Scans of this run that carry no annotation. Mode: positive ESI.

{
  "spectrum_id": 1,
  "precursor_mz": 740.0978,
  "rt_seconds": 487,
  "ions": {"242.1326": 39, "279.1623": 18, "381.3352": 19, "397.7126": 15, "467.2702": 16, "473.3004": 18, "554.0153": 22, "631.2477": 18, "686.4886": 17, "740.0897": 100}
}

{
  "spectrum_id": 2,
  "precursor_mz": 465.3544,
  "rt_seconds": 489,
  "ions": {"194.9974": 7, "223.0581": 9, "225.0412": 12, "228.9975": 9, "269.1589": 6, "286.0318": 6, "300.0569": 12, "353.2311": 13, "447.2370": 7, "465.3535": 100}
}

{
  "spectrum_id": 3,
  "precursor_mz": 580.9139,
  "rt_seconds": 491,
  "ions": {"305.1264": 90, "347.1709": 89, "373.1901": 100, "407.8086": 75, "425.2638": 90, "546.9972": 87, "564.4135": 76, "577.1519": 100, "578.3351": 72, "579.3549": 76}
}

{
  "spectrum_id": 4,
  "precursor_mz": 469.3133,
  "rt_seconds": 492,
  "ions": {"213.0025": 5, "229.0001": 5, "252.2089": 7, "259.2539": 5, "283.0862": 6, "451.3524": 8, "452.3580": 6, "466.3456": 9, "467.2459": 7, "469.3150": 100}
}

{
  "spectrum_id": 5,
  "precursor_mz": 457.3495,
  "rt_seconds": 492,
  "ions": {"204.1184": 7, "225.0409": 5, "226.0457": 6, "313.2691": 7, "355.3127": 6, "393.3479": 5, "435.3042": 6, "454.4087": 9, "455.4074": 5, "457.3491": 100}
}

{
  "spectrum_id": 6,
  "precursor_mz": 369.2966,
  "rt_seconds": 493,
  "ions": {"173.0595": 4, "179.1428": 5, "181.1559": 6, "242.2076": 5, "247.0083": 5, "266.9944": 5, "303.1110": 5, "325.3282": 5, "354.1673": 4, "369.2959": 100}
}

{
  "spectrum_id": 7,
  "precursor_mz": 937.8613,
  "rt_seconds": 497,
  "ions": {"178.9982": 9, "213.0028": 11, "231.0047": 7, "337.2277": 8, "455.2758": 9, "564.3992": 7, "689.5748": 8, "889.5012": 9, "917.5699": 7, "937.8527": 100}
}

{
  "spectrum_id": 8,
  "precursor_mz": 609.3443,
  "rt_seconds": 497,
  "ions": {"221.0782": 7, "253.1076": 9, "277.1459": 10, "325.2848": 8, "365.1446": 8, "387.2677": 8, "463.2890": 15, "607.3926": 8, "607.4344": 8, "609.3435": 100}
}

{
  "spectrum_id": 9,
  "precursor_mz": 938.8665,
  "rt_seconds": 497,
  "ions": {"196.0003": 11, "198.9903": 9, "213.0077": 9, "228.9991": 17, "247.0116": 9, "435.2855": 13, "449.3090": 20, "450.3035": 9, "530.8990": 10, "938.8617": 100}
}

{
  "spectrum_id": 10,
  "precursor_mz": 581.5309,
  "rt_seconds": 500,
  "ions": {"187.1113": 21, "212.1654": 17, "282.2470": 17, "297.2242": 18, "331.2965": 32, "337.1114": 16, "352.1960": 15, "353.3156": 23, "564.4189": 18, "581.5322": 100}
}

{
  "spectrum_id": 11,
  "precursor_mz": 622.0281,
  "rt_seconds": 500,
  "ions": {"289.1877": 13, "307.1605": 13, "337.0589": 13, "367.3254": 11, "449.1022": 11, "502.9848": 12, "552.3734": 13, "619.3851": 24, "620.4836": 14, "622.0266": 100}
}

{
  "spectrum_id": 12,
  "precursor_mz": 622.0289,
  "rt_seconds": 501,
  "ions": {"187.1473": 24, "215.0841": 20, "273.2654": 20, "372.1683": 20, "533.2496": 21, "558.0231": 37, "587.5184": 20, "619.3970": 21, "619.5233": 20, "622.0260": 100}
}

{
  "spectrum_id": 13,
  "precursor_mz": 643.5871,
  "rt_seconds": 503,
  "ions": {"373.2916": 4, "389.2896": 8, "390.3076": 2, "391.3061": 100, "392.3074": 38, "393.3058": 10, "407.2998": 8, "408.3008": 3, "409.3051": 3, "643.5875": 14}
}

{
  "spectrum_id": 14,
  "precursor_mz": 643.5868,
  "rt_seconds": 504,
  "ions": {"373.2922": 6, "389.2945": 3, "391.3063": 100, "392.3085": 36, "393.3050": 5, "394.3025": 2, "407.3017": 9, "408.2997": 7, "409.3083": 3, "643.5858": 15}
}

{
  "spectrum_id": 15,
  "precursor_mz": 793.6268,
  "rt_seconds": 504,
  "ions": {"206.1513": 5, "220.1693": 9, "221.1745": 15, "236.1631": 34, "248.1618": 6, "250.1781": 100, "251.1799": 7, "266.1749": 24, "406.2937": 12, "408.3084": 8}
}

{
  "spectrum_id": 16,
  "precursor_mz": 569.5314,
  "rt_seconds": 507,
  "ions": {"181.0826": 2, "194.0780": 2, "251.1204": 2, "311.2163": 2, "313.2848": 2, "315.2347": 3, "317.2500": 10, "331.3039": 3, "567.4159": 2, "569.5299": 100}
}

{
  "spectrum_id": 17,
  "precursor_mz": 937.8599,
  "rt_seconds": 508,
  "ions": {"180.0014": 5, "194.9999": 4, "229.0053": 7, "247.0159": 14, "319.1124": 4, "435.2815": 11, "436.2962": 5, "437.2777": 4, "451.2782": 6, "937.8554": 100}
}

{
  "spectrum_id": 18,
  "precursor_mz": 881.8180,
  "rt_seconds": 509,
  "ions": {"236.1613": 9, "247.2122": 4, "250.1784": 13, "391.2998": 4, "495.3179": 4, "625.4995": 4, "863.8047": 100, "864.8073": 87, "865.8062": 26, "866.8062": 9}
}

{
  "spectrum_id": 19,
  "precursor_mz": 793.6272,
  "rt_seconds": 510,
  "ions": {"192.1356": 8, "206.1517": 14, "221.1746": 16, "236.1639": 34, "248.1624": 11, "250.1779": 100, "251.1815": 11, "266.1721": 25, "267.1752": 5, "362.3043": 11}
}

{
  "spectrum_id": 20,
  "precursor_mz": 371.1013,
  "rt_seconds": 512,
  "ions": {"266.9996": 50, "268.9789": 35, "281.0544": 13, "283.0323": 13, "285.0113": 100, "286.0089": 23, "287.0074": 11, "299.0605": 50, "300.0646": 11, "303.0191": 17}
}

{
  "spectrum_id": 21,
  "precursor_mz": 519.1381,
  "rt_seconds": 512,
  "ions": {"225.0406": 14, "239.0963": 11, "281.0515": 56, "282.0532": 22, "283.0350": 14, "299.0623": 100, "300.0633": 30, "326.9680": 14, "344.9765": 42, "415.0338": 13}
}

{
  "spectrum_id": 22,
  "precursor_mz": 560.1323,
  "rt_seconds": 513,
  "ions": {"223.0614": 12, "225.0451": 16, "227.0364": 16, "287.0096": 13, "299.0626": 16, "300.0643": 19, "357.0697": 27, "358.0669": 23, "359.0648": 13, "560.1313": 100}
}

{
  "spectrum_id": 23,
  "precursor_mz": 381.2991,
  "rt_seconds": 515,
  "ions": {"209.0509": 66, "213.0427": 72, "213.1216": 51, "271.0785": 70, "321.3120": 100, "331.1727": 51, "336.3423": 61, "338.3506": 55, "364.3192": 53, "379.3304": 70}
}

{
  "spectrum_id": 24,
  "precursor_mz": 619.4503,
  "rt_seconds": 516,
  "ions": {"309.2016": 75, "335.3006": 52, "339.2786": 51, "387.2282": 46, "391.3174": 52, "523.4813": 42, "602.4083": 42, "616.5499": 91, "617.3843": 44, "617.5565": 100}
}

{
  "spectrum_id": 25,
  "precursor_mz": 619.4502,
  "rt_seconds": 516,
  "ions": {"300.0659": 65, "337.2903": 59, "415.0426": 66, "519.3983": 66, "550.7315": 62, "616.5630": 57, "617.3868": 79, "617.4510": 89, "617.5484": 85, "619.4589": 100}
}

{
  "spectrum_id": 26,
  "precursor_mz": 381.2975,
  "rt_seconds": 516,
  "ions": {"179.0103": 95, "179.1203": 73, "185.0135": 65, "207.0809": 100, "232.0676": 68, "247.2371": 86, "321.3143": 97, "345.3459": 72, "364.3235": 87, "379.3057": 81}
}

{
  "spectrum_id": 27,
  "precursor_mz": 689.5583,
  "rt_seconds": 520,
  "ions": {"267.0002": 28, "331.3056": 100, "332.2998": 28, "333.3009": 27, "349.3107": 38, "523.4091": 20, "523.9058": 28, "524.4070": 39, "575.5029": 67, "687.4955": 31}
}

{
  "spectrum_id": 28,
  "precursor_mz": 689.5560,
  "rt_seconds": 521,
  "ions": {"331.3021": 45, "332.2926": 29, "333.3046": 22, "367.2642": 18, "381.2975": 100, "382.3039": 20, "523.9079": 18, "524.4154": 29, "575.5032": 16, "687.4730": 20}
}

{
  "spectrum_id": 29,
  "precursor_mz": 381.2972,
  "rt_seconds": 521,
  "ions": {"209.0508": 83, "213.0502": 91, "223.0950": 69, "239.1421": 93, "245.2361": 100, "279.1256": 75, "288.2832": 74, "339.1683": 96, "360.2892": 89, "365.2906": 72}
}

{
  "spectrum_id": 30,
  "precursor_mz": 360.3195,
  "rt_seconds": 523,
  "ions": {"206.1886": 73, "248.1947": 100, "254.8695": 35, "285.2760": 70, "297.2564": 75, "298.3102": 77, "303.1285": 76, "341.3052": 37, "342.2804": 24, "358.3417": 86}
}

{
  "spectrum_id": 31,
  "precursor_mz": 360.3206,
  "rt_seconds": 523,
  "ions": {"193.1633": 90, "194.1226": 100, "258.0823": 60, "259.1819": 75, "260.2355": 93, "261.1696": 66, "313.1916": 66, "341.3099": 53, "343.2946": 65, "358.3406": 59}
}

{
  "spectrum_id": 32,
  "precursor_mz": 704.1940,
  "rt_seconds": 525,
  "ions": {"223.0621": 50, "225.0438": 44, "247.0133": 24, "299.0646": 81, "355.0697": 100, "356.0711": 56, "357.0703": 26, "371.1025": 33, "429.0866": 68, "431.0873": 26}
}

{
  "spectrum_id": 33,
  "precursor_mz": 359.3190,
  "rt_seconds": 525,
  "ions": {"339.3078": 73, "357.1865": 63, "357.2142": 76, "357.2440": 100, "357.2935": 40}
}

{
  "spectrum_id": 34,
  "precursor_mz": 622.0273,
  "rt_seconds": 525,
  "ions": {"263.8568": 9, "505.3678": 16, "523.4814": 13, "540.0026": 11, "569.2615": 11, "619.3839": 15, "619.4641": 11, "620.3851": 10, "620.4597": 11, "622.0285": 100}
}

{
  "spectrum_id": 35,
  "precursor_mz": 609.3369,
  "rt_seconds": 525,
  "ions": {"238.2288": 13, "291.0026": 10, "336.3231": 10, "353.0166": 9, "463.3049": 10, "504.2477": 9, "607.3778": 22, "607.4164": 28, "607.4647": 17, "609.3392": 100}
}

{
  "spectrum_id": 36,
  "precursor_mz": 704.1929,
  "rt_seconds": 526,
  "ions": {"213.0070": 21, "223.0637": 38, "299.0610": 67, "300.0637": 25, "341.0185": 20, "355.0703": 100, "356.0714": 37, "357.0651": 21, "359.0316": 24, "430.0903": 20}
}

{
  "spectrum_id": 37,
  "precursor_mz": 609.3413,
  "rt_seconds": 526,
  "ions": {"226.2220": 8, "227.0535": 8, "271.0060": 7, "284.9966": 7, "319.1877": 7, "355.0788": 7, "442.1848": 7, "607.3807": 12, "607.4140": 17, "609.3385": 100}
}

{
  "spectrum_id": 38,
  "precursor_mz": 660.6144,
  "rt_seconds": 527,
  "ions": {"175.0659": 36, "211.2129": 33, "229.1965": 28, "255.1627": 26, "301.1287": 27, "391.3013": 100, "587.2314": 28, "643.5930": 89, "644.5897": 62, "645.5883": 29}
}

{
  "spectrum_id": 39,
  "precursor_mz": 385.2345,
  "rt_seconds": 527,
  "ions": {"175.1088": 79, "176.1419": 65, "201.1038": 79, "231.0633": 57, "234.0880": 61, "279.2708": 78, "299.0596": 100, "305.3169": 66, "342.1837": 66, "368.3885": 93}
}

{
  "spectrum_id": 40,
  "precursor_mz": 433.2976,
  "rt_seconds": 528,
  "ions": {"179.0018": 37, "194.9963": 47, "197.0183": 26, "213.0049": 52, "229.0011": 100, "232.9979": 35, "247.0118": 48, "248.0122": 25, "248.9937": 21, "431.3437": 22}
}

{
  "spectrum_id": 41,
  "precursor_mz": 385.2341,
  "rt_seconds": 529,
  "ions": {"215.0724": 25, "219.2048": 26, "287.1207": 20, "325.2492": 20, "339.3792": 27, "350.2954": 20, "363.2034": 29, "382.3273": 35, "383.3057": 30, "385.2347": 100}
}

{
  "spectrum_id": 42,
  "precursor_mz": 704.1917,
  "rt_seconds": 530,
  "ions": {"223.0658": 18, "225.0431": 21, "281.0508": 18, "285.0137": 21, "299.0616": 39, "355.0717": 100, "356.0753": 32, "357.0683": 26, "359.0320": 30, "429.0868": 26}
}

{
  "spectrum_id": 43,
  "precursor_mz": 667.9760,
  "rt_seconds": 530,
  "ions": {"291.2185": 12, "299.0591": 11, "355.0657": 25, "487.3244": 12, "498.3430": 11, "545.3578": 11, "644.6033": 11, "665.4208": 100, "665.5778": 12, "666.4246": 65}
}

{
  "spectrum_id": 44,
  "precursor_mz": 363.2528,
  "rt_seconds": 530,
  "ions": {"175.1509": 10, "196.0242": 14, "205.1749": 16, "267.2251": 12, "323.0243": 8, "335.1392": 13, "339.1505": 4, "360.3609": 74, "361.1877": 25, "361.3688": 100}
}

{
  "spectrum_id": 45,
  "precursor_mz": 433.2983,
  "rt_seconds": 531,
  "ions": {"194.9966": 21, "197.0140": 26, "210.9963": 15, "213.0051": 64, "228.9998": 100, "229.9978": 18, "247.0156": 52, "248.0108": 15, "249.0083": 18, "267.0898": 16}
}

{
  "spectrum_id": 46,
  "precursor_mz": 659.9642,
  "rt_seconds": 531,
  "ions": {"391.3028": 82, "392.3102": 21, "407.3052": 18, "447.3088": 27, "484.3642": 21, "563.5005": 22, "643.5877": 100, "644.5955": 55, "645.5883": 25, "657.9621": 23}
}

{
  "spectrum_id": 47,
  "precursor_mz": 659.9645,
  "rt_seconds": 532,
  "ions": {"233.1726": 16, "255.1560": 10, "391.3062": 35, "455.3292": 9, "503.3247": 9, "563.4971": 12, "643.5829": 100, "644.6033": 30, "645.6088": 11, "657.0729": 8}
}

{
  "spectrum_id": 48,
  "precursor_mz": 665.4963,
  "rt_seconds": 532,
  "ions": {"233.1886": 32, "301.2152": 20, "371.2226": 19, "381.1542": 21, "393.2871": 20, "550.4851": 25, "646.5760": 22, "662.4396": 42, "663.4420": 100, "663.4951": 34}
}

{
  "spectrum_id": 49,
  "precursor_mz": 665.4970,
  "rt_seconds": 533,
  "ions": {"233.1755": 34, "291.2128": 32, "389.2603": 24, "391.3052": 41, "445.2752": 33, "644.5898": 26, "645.5851": 34, "662.4248": 26, "663.4010": 48, "663.4750": 100}
}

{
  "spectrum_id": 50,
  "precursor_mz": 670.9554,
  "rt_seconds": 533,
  "ions": {"263.2340": 9, "355.0709": 10, "419.3460": 12, "447.2838": 8, "488.3275": 8, "549.4865": 8, "571.4578": 8, "575.5022": 30, "576.5089": 10, "670.9550": 100}
}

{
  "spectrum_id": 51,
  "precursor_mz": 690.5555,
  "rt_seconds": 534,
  "ions": {"267.0055": 51, "313.2877": 70, "331.2992": 83, "332.3070": 58, "369.2642": 30, "523.4060": 45, "524.9177": 45, "575.5001": 100, "576.5076": 65, "687.4916": 34}
}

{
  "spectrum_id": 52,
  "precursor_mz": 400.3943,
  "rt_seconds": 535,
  "ions": {"191.0067": 2, "223.0354": 2, "249.2205": 2, "286.0699": 2, "300.2677": 2, "384.3267": 3, "388.2290": 2, "398.3321": 12, "398.4090": 3, "400.3932": 100}
}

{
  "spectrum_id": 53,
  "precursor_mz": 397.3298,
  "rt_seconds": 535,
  "ions": {"175.0104": 7, "233.2230": 7, "242.1175": 9, "242.2883": 6, "260.9702": 7, "268.1287": 7, "295.2993": 7, "366.2403": 8, "379.3202": 12, "397.3262": 100}
}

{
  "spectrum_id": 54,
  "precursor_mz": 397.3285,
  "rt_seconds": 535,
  "ions": {"191.0047": 4, "213.0752": 4, "217.1963": 6, "265.1305": 5, "365.3279": 4, "377.3026": 4, "379.3075": 4, "395.2658": 5, "395.3490": 8, "397.3288": 100}
}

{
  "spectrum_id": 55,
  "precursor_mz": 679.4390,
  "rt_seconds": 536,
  "ions": {"197.0771": 4, "211.0951": 5, "350.7800": 6, "359.7885": 5, "423.1966": 5, "491.3273": 9, "505.3471": 17, "506.3497": 8, "677.4224": 7, "679.4358": 100}
}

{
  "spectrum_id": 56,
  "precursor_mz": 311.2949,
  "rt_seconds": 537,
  "ions": {"185.0439": 47, "210.1372": 100, "218.1111": 57, "220.8623": 74, "237.8808": 55, "239.1793": 61, "252.9548": 61}
}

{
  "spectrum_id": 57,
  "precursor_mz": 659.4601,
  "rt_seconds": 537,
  "ions": {"263.2007": 16, "313.1985": 19, "391.3030": 27, "392.3021": 24, "407.2997": 15, "643.5829": 100, "644.5851": 37, "645.5891": 32, "657.4153": 14, "659.4503": 22}
}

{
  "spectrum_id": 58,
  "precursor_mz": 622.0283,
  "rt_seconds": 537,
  "ions": {"204.1437": 15, "307.1872": 10, "311.2279": 12, "325.2661": 11, "529.3960": 11, "540.0038": 28, "618.4646": 11, "619.4438": 52, "619.4945": 10, "622.0281": 100}
}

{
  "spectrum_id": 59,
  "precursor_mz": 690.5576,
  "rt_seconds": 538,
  "ions": {"252.9967": 34, "331.3017": 100, "350.1981": 27, "389.2328": 26, "523.4091": 30, "523.9123": 66, "524.4008": 29, "575.5012": 97, "590.5196": 27, "687.5031": 28}
}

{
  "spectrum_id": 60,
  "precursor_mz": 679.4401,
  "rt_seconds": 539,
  "ions": {"342.2725": 10, "360.2837": 9, "368.2992": 14, "423.1983": 8, "491.3286": 14, "492.3346": 8, "505.3590": 17, "506.3535": 14, "677.4600": 18, "679.4359": 100}
}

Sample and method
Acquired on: maXis
Sample: run type: blank; method: C18 reversed phase, ESI, maXis Q-TOF
Dataset: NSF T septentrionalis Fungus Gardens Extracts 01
